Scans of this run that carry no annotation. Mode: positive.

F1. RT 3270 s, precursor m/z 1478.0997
1419.1531 (0.04), 927.6484 (0.04), 917.6757 (0.07), 819.7571 (0.01), 758.6565 (0.10), 749.4826 (0.02), 748.5061 (0.11), 745.5488 (0.02), 744.6055 (1.00), 743.6428 (0.06), 742.6136 (0.03), 736.6157 (0.05), 735.4557 (0.03), 734.5360 (0.57)

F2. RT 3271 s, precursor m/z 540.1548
348.9692 (0.27), 347.9719 (0.17), 346.9712 (0.30), 303.0542 (0.41), 302.0570 (0.37), 301.0568 (1.00), 300.0602 (0.29), 299.0589 (0.27), 285.0435 (0.18), 284.0460 (0.15), 283.0460 (0.45), 167.0541 (0.26), 151.0403 (0.44), 149.0437 (0.72)

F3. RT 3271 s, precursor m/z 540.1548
523.7443 (0.04), 523.0663 (1.00), 522.4557 (0.08), 507.0812 (0.39), 506.4034 (0.03), 301.0445 (0.01), 285.0478 (0.06), 283.9690 (0.04), 282.9667 (0.11), 281.9972 (0.03), 280.9958 (0.03)

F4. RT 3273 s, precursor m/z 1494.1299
1435.1182 (0.07), 943.5957 (0.08), 917.7068 (0.05), 845.6675 (0.02), 774.6829 (0.13), 772.6675 (0.02), 760.5807 (1.00), 759.6319 (0.22), 758.5928 (0.03), 749.6012 (0.03), 748.7012 (0.14), 736.6741 (0.08), 735.5450 (0.13), 734.5817 (0.98)

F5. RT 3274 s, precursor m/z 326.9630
309.0392 (0.06), 291.3529 (0.12), 271.0023 (0.19), 255.2483 (0.17), 254.3010 (0.05), 253.2292 (0.04), 251.0565 (1.00), 243.1764 (0.11), 215.0741 (0.25), 179.8214 (0.14), 174.9687 (0.06), 135.0870 (0.07), 123.0867 (0.25), 112.1060 (0.12)

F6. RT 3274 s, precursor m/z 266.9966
248.2006 (1.00)

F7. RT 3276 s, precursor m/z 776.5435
759.3264 (0.01), 758.5593 (0.33), 635.6058 (0.04), 393.0767 (0.02), 392.2511 (0.57), 391.2660 (1.00), 390.2803 (0.71), 387.2616 (0.23), 386.2560 (0.33), 385.2964 (0.16), 293.3078 (0.02), 292.3046 (0.02), 184.0320 (0.05)

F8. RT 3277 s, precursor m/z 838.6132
820.7773 (0.02), 779.5509 (0.01), 756.6470 (0.03), 654.2681 (0.01), 653.5396 (0.33), 550.3989 (0.02), 549.5293 (0.01), 529.4187 (0.02), 185.9247 (0.10), 184.9501 (0.27), 183.9587 (1.00)

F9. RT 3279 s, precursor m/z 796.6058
753.4656 (0.15), 673.5480 (0.01), 655.5846 (0.05), 613.5532 (0.01), 505.2697 (0.01), 483.5877 (0.01), 412.3313 (0.01), 185.9724 (0.09), 184.9640 (0.23), 184.0051 (1.00)

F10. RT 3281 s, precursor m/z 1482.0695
1113.3601 (0.12), 917.5216 (0.21), 763.8402 (0.11), 762.5854 (0.12), 761.6028 (0.20), 749.5895 (0.12), 748.6466 (1.00), 747.6149 (0.43), 746.6705 (0.53), 745.7297 (0.17), 737.6052 (0.13), 736.6100 (0.43), 735.5686 (0.26), 734.6466 (0.72)

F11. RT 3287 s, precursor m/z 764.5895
188.0812 (0.02), 187.0799 (0.11), 186.0763 (0.47), 185.0755 (0.45), 184.0720 (1.00), 127.0033 (0.02), 124.9989 (0.04)

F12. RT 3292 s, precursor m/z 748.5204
730.5581 (0.12), 705.4845 (0.01), 689.3943 (0.02), 607.5406 (0.02), 508.2433 (0.03), 450.3680 (0.01), 386.2318 (0.01), 385.2237 (0.35), 365.1626 (0.04), 364.2245 (1.00), 198.0373 (0.04), 184.1187 (0.02)

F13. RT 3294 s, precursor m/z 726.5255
709.4146 (0.02), 708.5791 (0.45), 585.6899 (0.02), 367.1188 (0.01), 366.2514 (0.55), 365.2648 (1.00), 364.2851 (0.73), 363.2777 (0.23), 362.2689 (0.30), 361.2858 (0.19), 266.3268 (0.02)

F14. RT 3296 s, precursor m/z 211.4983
194.1416 (0.39), 193.1590 (1.00), 165.1691 (0.62), 154.0224 (0.43), 153.1256 (0.28), 152.1480 (0.21), 151.0071 (0.51), 147.1081 (0.27), 141.0513 (0.14), 139.1388 (0.76), 138.1134 (0.54), 127.0176 (0.25), 122.1600 (0.18), 113.1076 (0.21)

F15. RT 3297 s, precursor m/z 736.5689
186.0760 (0.11), 185.0753 (0.27), 184.0718 (1.00), 124.9990 (0.03)

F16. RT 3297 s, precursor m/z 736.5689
498.3654 (0.01), 480.3416 (0.01), 186.0736 (0.12), 185.0076 (0.29), 183.9924 (1.00)

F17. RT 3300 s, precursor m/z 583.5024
565.5925 (0.22), 491.5286 (0.11), 425.5223 (0.08), 285.2526 (0.13), 279.2353 (1.00), 277.2129 (0.10), 271.2780 (0.05), 269.3061 (0.27), 267.2576 (0.06), 261.2483 (0.07), 219.1249 (0.04), 203.2530 (0.08), 201.1795 (0.06), 131.0213 (0.05)

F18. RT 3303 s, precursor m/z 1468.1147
1410.1105 (0.05), 918.7782 (0.05), 917.7920 (0.06), 762.6426 (0.05), 761.5967 (0.04), 749.6589 (0.15), 748.5615 (0.14), 736.6644 (0.02), 735.6047 (0.81), 734.5693 (1.00), 721.6334 (0.02), 708.5950 (0.03), 707.5533 (0.03), 706.7621 (0.02)

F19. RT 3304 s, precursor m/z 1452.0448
1393.3148 (0.10), 943.6273 (0.05), 875.8135 (0.08), 777.6716 (0.03), 774.6081 (0.19), 762.7855 (0.07), 761.7740 (0.06), 760.5912 (0.63), 759.7080 (0.04), 734.5156 (0.08), 718.6975 (0.08), 706.5754 (0.10), 692.5662 (1.00), 690.6176 (0.05)

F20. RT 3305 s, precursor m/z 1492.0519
1433.0616 (0.11), 944.8210 (0.06), 943.6066 (0.11), 915.7338 (0.06), 774.7137 (0.15), 768.5786 (0.03), 761.6196 (0.04), 760.5940 (1.00), 758.7192 (0.13), 757.9171 (0.02), 746.6801 (0.10), 734.6847 (0.17), 732.5508 (0.77), 731.7014 (0.08)

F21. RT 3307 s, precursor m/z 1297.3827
1279.4022 (0.17), 1238.8958 (0.09), 1069.8351 (0.09), 984.8163 (0.10), 778.7390 (0.08), 776.7081 (0.21), 774.7693 (0.17), 762.3973 (0.12), 761.6407 (0.13), 760.6031 (1.00), 538.3525 (0.53), 537.3217 (0.12), 536.5074 (0.09), 506.4820 (0.06)

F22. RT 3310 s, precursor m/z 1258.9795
898.4619 (0.22), 866.6564 (0.47), 865.8535 (0.30), 765.0851 (0.29), 764.2092 (0.19), 763.5809 (0.56), 762.6564 (0.38), 761.6410 (1.00), 760.5702 (0.31), 630.4158 (0.20), 498.4329 (0.32), 496.4670 (0.17), 478.4867 (0.20), 425.2885 (0.17)

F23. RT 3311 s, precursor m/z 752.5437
734.5153 (0.40), 611.5341 (0.13), 392.2100 (0.13), 391.2382 (0.21), 390.2349 (0.17), 389.2352 (0.36), 388.2709 (0.47), 387.2670 (0.23), 366.2099 (0.50), 365.2136 (1.00), 364.2231 (0.69), 363.4142 (0.05), 362.2741 (0.05), 266.2943 (0.02)

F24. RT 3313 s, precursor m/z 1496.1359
1437.2057 (0.10), 918.6008 (0.05), 776.5941 (0.07), 775.6693 (0.14), 774.5959 (0.07), 762.5909 (0.59), 761.5881 (1.00), 760.6105 (0.54), 750.6252 (0.08), 749.6004 (0.11), 748.5245 (0.10), 736.5806 (0.54), 735.5782 (0.95), 734.5879 (0.59)

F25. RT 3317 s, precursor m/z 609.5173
592.4156 (0.04), 591.5353 (0.28), 535.5775 (0.05), 435.5142 (0.03), 355.1914 (0.11), 313.3429 (0.04), 311.3213 (0.07), 305.3048 (0.12), 279.2260 (1.00), 277.2928 (0.06), 269.1502 (0.04), 261.1932 (0.05), 199.1550 (0.04), 161.1351 (0.04)

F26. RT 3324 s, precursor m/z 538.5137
522.1795 (0.04), 521.1083 (0.26), 520.4849 (1.00), 506.1856 (0.03), 505.0944 (0.10), 282.1952 (0.01), 280.9774 (0.02), 183.9805 (0.02)

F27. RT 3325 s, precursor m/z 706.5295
689.4940 (0.19), 671.5430 (0.03), 597.4712 (0.01), 551.5595 (0.02), 385.2173 (0.19), 363.3161 (0.01), 361.2200 (0.17), 311.2031 (0.02), 293.1557 (0.02), 269.1399 (0.02), 266.2078 (0.11), 184.8430 (0.02), 184.0079 (1.00)

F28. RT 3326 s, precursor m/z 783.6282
766.5911 (0.16), 726.4216 (0.02), 725.5245 (0.12), 724.6101 (0.02), 601.5577 (0.03), 184.9703 (0.11), 183.9834 (1.00)

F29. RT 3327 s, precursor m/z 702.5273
677.2675 (0.05), 438.8224 (0.04), 366.2651 (0.04), 365.2612 (0.15), 364.2575 (0.12), 339.2773 (0.73), 338.2745 (1.00), 337.2716 (0.68), 315.2839 (0.05), 314.2757 (0.06), 267.2846 (0.05), 230.0531 (0.05), 184.0718 (0.21), 104.9405 (0.04)

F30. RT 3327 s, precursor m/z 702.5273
685.3831 (0.01), 684.4745 (0.30), 562.3245 (0.01), 561.5214 (0.33), 390.2718 (0.05), 389.2499 (0.06), 388.2172 (0.03), 366.2336 (0.61), 365.2402 (1.00), 364.2326 (0.68), 339.2339 (0.20), 338.2635 (0.30), 337.2703 (0.17), 184.0320 (0.01)

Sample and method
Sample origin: Mus musculus
This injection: strain: C57BL/6J; material: lung; method: LC-MS/MS lipidomics, HSS T3 column, Velos Orbitrap, positive mode
Study: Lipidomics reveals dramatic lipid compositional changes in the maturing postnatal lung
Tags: lipidomics, metabolomics, lung, development, proteomics
